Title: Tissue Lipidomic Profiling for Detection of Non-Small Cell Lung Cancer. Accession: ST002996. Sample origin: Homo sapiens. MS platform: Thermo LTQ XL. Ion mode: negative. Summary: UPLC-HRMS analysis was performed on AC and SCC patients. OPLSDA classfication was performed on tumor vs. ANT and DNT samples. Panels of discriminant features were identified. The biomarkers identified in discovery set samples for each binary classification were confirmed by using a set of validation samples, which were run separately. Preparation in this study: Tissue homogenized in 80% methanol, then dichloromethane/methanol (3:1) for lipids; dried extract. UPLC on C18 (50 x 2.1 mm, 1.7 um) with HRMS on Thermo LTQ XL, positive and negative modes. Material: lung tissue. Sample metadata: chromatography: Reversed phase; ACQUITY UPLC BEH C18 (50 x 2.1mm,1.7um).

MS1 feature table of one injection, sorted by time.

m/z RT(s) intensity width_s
404.1049 25 1.8e6 6
371.1368 25 1.2e6 5
217.0481 26 5.0e6 6
132.8667 26 2.8e6 6
606.0753 26 2.5e6 4
134.8638 26 1.7e6 4
711.2214 26 1.3e6 4
191.0191 26 1.3e6 6
665.2159 26 1.0e6 4
136.8620 26 8.3e5 8
112.9843 27 5.4e7 5
377.0860 27 8.4e6 8
539.1389 27 8.2e6 6
455.1023 27 5.1e6 13
549.1678 27 4.8e6 8
305.0128 27 4.1e6 5
334.0760 27 3.4e6 9
357.0555 27 3.4e6 5
321.2064 27 2.1e6 5
617.1555 27 1.8e6 8
503.1623 27 1.7e6 13
214.0481 27 1.4e6 11
381.0670 27 1.2e6 7
701.1924 27 1.1e6 5
245.0430 27 1.1e6 6
226.9960 27 8.9e5 7
242.0799 27 8.5e5 9
256.0594 27 8.3e5 5
607.1271 27 7.6e5 7
155.8731 27 6.5e5 12
323.0288 27 6.4e5 18
628.0572 27 6.2e5 5
248.9604 29 1.3e8 7
124.0061 29 2.7e7 11
264.9344 29 1.4e7 10
154.9727 29 1.3e7 7
195.0244 29 1.3e7 7
152.9771 29 1.1e7 7
267.0736 29 1.1e7 11
180.9722 29 7.1e6 9
